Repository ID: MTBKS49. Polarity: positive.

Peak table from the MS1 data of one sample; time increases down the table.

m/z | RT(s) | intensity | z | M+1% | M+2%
195.993 | 1087 | 2.3e1 | - | - | -
156.970 | 1088 | 6.4e1 | - | - | -
408.772 | 1088 | 5.5e1 | - | - | -
549.643 | 1088 | 3.7e1 | - | - | -
606.624 | 1088 | 3.5e1 | - | - | -
668.555 | 1088 | 3.1e1 | - | - | -
518.680 | 1088 | 3.0e1 | - | - | -
621.593 | 1088 | 2.9e1 | - | - | -
632.564 | 1088 | 2.9e1 | - | - | -
347.804 | 1088 | 2.7e1 | - | - | -
378.833 | 1088 | 5.2e1 | - | - | -
442.742 | 1088 | 4.4e1 | - | - | -
642.562 | 1088 | 3.3e1 | - | - | -
667.554 | 1088 | 2.8e1 | - | - | -
147.933 | 1089 | 6.6e1 | - | - | -
488.735 | 1089 | 4.4e1 | - | - | -
545.642 | 1089 | 3.8e1 | - | - | -
345.891 | 1089 | 3.2e1 | - | - | -
474.674 | 1089 | 3.2e1 | - | - | -
551.627 | 1089 | 3.1e1 | - | - | -
511.673 | 1089 | 3.1e1 | - | - | -
338.808 | 1089 | 2.9e1 | - | - | -
138.975 | 1089 | 7.4e1 | - | - | -
485.728 | 1089 | 5.8e1 | - | - | -
343.805 | 1089 | 4.5e1 | - | - | -
297.072 | 1089 | 2.9e1 | - | - | -
697.530 | 1089 | 2.7e1 | - | - | -
407.745 | 1090 | 5.1e1 | - | - | -
363.779 | 1090 | 4.9e1 | - | - | -
660.562 | 1090 | 2.8e1 | - | - | -
336.813 | 1090 | 2.5e1 | - | - | -
444.752 | 1090 | 5.1e1 | - | - | -
142.991 | 1090 | 4.2e1 | - | - | -
478.690 | 1090 | 3.5e1 | - | - | -
441.763 | 1090 | 3.4e1 | - | - | -
178.987 | 1090 | 3.4e1 | - | - | -
656.560 | 1090 | 2.7e1 | - | - | -
528.642 | 1090 | 2.7e1 | - | - | -
685.555 | 1090 | 2.4e1 | - | - | -
377.838 | 1091 | 6.2e1 | - | - | -
447.769 | 1091 | 3.9e1 | - | - | -
525.657 | 1091 | 3.1e1 | - | - | -
291.878 | 1091 | 3.1e1 | - | - | -
686.561 | 1091 | 2.5e1 | - | - | -
645.575 | 1091 | 2.5e1 | - | - | -
665.561 | 1091 | 2.4e1 | - | - | -
520.666 | 1091 | 2.3e1 | - | - | -
298.864 | 1091 | 8.6e1 | - | - | -
381.834 | 1091 | 7.8e1 | - | - | -
379.833 | 1091 | 6.2e1 | - | - | -
341.809 | 1091 | 5.2e1 | - | - | -
486.732 | 1091 | 4.4e1 | - | - | -
400.738 | 1092 | 4.6e1 | - | - | -
550.640 | 1092 | 3.7e1 | - | - | -
244.862 | 1092 | 3.6e1 | - | - | -
338.814 | 1092 | 2.9e1 | - | - | -
347.899 | 1092 | 2.6e1 | - | - | -
499.661 | 1092 | 2.4e1 | - | - | -
297.875 | 1092 | 5.2e1 | - | - | -
388.839 | 1092 | 5.1e1 | - | - | -
289.880 | 1092 | 5.1e1 | - | - | -
442.754 | 1092 | 4.4e1 | - | - | -
403.746 | 1093 | 7.3e1 | - | - | -
112.955 | 1093 | 5.1e1 | - | - | -
397.743 | 1093 | 4.3e1 | - | - | -
340.805 | 1093 | 3.0e1 | - | - | -
543.643 | 1093 | 3.9e1 | - | - | -
376.842 | 1093 | 2.4e1 | - | - | -
381.828 | 1094 | 7.1e1 | - | - | -
145.927 | 1094 | 5.0e1 | - | - | -
443.756 | 1094 | 4.8e1 | - | - | -
342.805 | 1094 | 3.6e1 | - | - | -
607.629 | 1094 | 3.5e1 | - | - | -
343.894 | 1094 | 3.5e1 | - | - | -
277.855 | 1094 | 3.4e1 | - | - | -
154.998 | 1094 | 3.2e1 | - | - | -
137.963 | 1094 | 5.4e1 | - | - | -
343.810 | 1094 | 5.3e1 | - | - | -
425.744 | 1094 | 2.3e1 | - | - | -
481.715 | 1095 | 3.6e1 | - | - | -
660.569 | 1095 | 2.8e1 | - | - | -
601.615 | 1095 | 2.5e1 | - | - | -
663.575 | 1095 | 2.6e1 | - | - | -
487.731 | 1096 | 7.7e1 | - | - | -
294.873 | 1096 | 6.2e1 | - | - | -
301.860 | 1096 | 5.0e1 | - | - | -
547.647 | 1096 | 3.2e1 | - | - | -
247.859 | 1096 | 3.0e1 | - | - | -
344.897 | 1096 | 2.4e1 | - | - | -
140.950 | 1096 | 7.8e1 | - | - | -
487.740 | 1096 | 7.3e1 | - | - | -
483.728 | 1096 | 3.1e1 | - | - | -
602.625 | 1096 | 2.8e1 | - | - | -
385.835 | 1097 | 9.0e1 | - | - | -
261.856 | 1097 | 7.0e1 | - | - | -
341.807 | 1097 | 4.8e1 | - | - | -
223.986 | 1097 | 3.0e1 | - | - | -
489.737 | 1097 | 7.0e1 | - | - | -
378.833 | 1097 | 6.4e1 | - | - | -
347.895 | 1097 | 3.4e1 | - | - | -
244.864 | 1097 | 3.2e1 | - | - | -
546.660 | 1097 | 3.0e1 | - | - | -
476.692 | 1097 | 2.7e1 | - | - | -
674.568 | 1097 | 2.5e1 | - | - | -
336.812 | 1098 | 3.2e1 | - | - | -
405.739 | 1098 | 4.8e1 | - | - | -
486.725 | 1098 | 4.1e1 | - | - | -
437.762 | 1098 | 2.3e1 | - | - | -
145.924 | 1099 | 4.1e1 | - | - | -
490.731 | 1099 | 3.9e1 | - | - | -
488.733 | 1099 | 6.0e1 | - | - | -
289.880 | 1099 | 4.4e1 | - | - | -
399.741 | 1099 | 4.4e1 | - | - | -
398.748 | 1099 | 3.2e1 | - | - | -
594.637 | 1099 | 2.3e1 | - | - | -
297.869 | 1100 | 4.1e1 | - | - | -
343.889 | 1100 | 3.7e1 | - | - | -
479.729 | 1100 | 3.4e1 | - | - | -
340.812 | 1100 | 3.0e1 | - | - | -
291.876 | 1100 | 2.5e1 | - | - | -
256.855 | 1101 | 7.5e1 | - | - | -
253.851 | 1101 | 6.7e1 | - | - | -
404.747 | 1101 | 4.7e1 | - | - | -
335.818 | 1101 | 2.5e1 | - | - | -
161.972 | 1101 | 2.4e1 | - | - | -
486.734 | 1101 | 4.3e1 | - | - | -
345.889 | 1101 | 3.7e1 | - | - | -
345.804 | 1101 | 3.6e1 | - | - | -
607.624 | 1101 | 3.3e1 | - | - | -
338.813 | 1101 | 3.3e1 | - | - | -
487.741 | 1102 | 6.3e1 | - | - | -
377.838 | 1102 | 4.9e1 | - | - | -
296.872 | 1102 | 3.3e1 | - | - | -
261.858 | 1102 | 6.4e1 | - | - | -
297.081 | 1102 | 3.8e1 | - | - | -
443.761 | 1102 | 2.8e1 | - | - | -
600.628 | 1102 | 2.7e1 | - | - | -
411.753 | 1102 | 2.6e1 | - | - | -
285.836 | 1102 | 2.6e1 | - | - | -
433.745 | 1102 | 2.3e1 | - | - | -
339.809 | 1103 | 5.6e1 | - | - | -
493.739 | 1103 | 5.2e1 | - | - | -
344.811 | 1103 | 4.2e1 | - | - | -
156.964 | 1103 | 3.9e1 | - | - | -
178.988 | 1103 | 3.3e1 | - | - | -
336.810 | 1103 | 3.0e1 | - | - | -
606.627 | 1103 | 2.8e1 | - | - | -
657.564 | 1103 | 2.3e1 | - | - | -
103.961 | 1103 | 2.3e1 | - | - | -
379.831 | 1103 | 7.0e1 | - | - | -
378.837 | 1103 | 6.3e1 | - | - | -
298.863 | 1103 | 5.9e1 | - | - | -
185.983 | 1103 | 3.7e1 | - | - | -
459.727 | 1103 | 2.8e1 | - | - | -
544.660 | 1103 | 2.5e1 | - | - | -
110.976 | 1103 | 2.3e1 | - | - | -
381.833 | 1104 | 8.7e1 | - | - | -
444.750 | 1104 | 4.5e1 | - | - | -
409.742 | 1104 | 2.8e1 | - | - | -
407.746 | 1104 | 3.8e1 | - | - | -
161.969 | 1104 | 2.5e1 | - | - | -
144.965 | 1105 | 3.2e1 | - | - | -
491.742 | 1105 | 6.3e1 | - | - | -
402.742 | 1105 | 4.0e1 | - | - | -
345.896 | 1105 | 3.1e1 | - | - | -
347.902 | 1105 | 3.1e1 | - | - | -
666.561 | 1105 | 2.6e1 | - | - | -
478.683 | 1105 | 2.3e1 | - | - | -
490.733 | 1106 | 5.6e1 | - | - | -
188.974 | 1106 | 2.4e1 | - | - | -
489.743 | 1106 | 5.5e1 | - | - | -
483.736 | 1106 | 3.8e1 | - | - | -
294.867 | 1106 | 3.5e1 | - | - | -
140.952 | 1107 | 7.1e1 | - | - | -
388.835 | 1107 | 6.5e1 | - | - | -
263.865 | 1107 | 5.6e1 | - | - | -
377.835 | 1107 | 4.6e1 | - | - | -
387.834 | 1107 | 3.1e1 | - | - | -
100.960 | 1107 | 2.6e1 | - | - | -
403.747 | 1108 | 4.7e1 | - | - | -
126.966 | 1108 | 3.3e1 | - | - | -
378.831 | 1108 | 6.6e1 | - | - | -
149.934 | 1108 | 5.2e1 | - | - | -
343.804 | 1108 | 4.8e1 | - | - | -
103.959 | 1108 | 2.6e1 | - | - | -
399.747 | 1109 | 3.8e1 | - | - | -
345.804 | 1109 | 4.7e1 | - | - | -
185.986 | 1109 | 2.4e1 | - | - | -
339.814 | 1110 | 5.8e1 | - | - | -
447.769 | 1110 | 2.5e1 | - | - | -
487.741 | 1110 | 6.9e1 | - | - | -
300.864 | 1110 | 5.7e1 | - | - | -
112.956 | 1110 | 3.3e1 | - | - | -
155.967 | 1110 | 2.5e1 | - | - | -
342.810 | 1111 | 5.4e1 | - | - | -
485.740 | 1111 | 5.1e1 | - | - | -
448.754 | 1111 | 3.2e1 | - | - | -
347.898 | 1111 | 3.0e1 | - | - | -
601.642 | 1111 | 2.3e1 | - | - | -
385.836 | 1111 | 8.6e1 | - | - | -
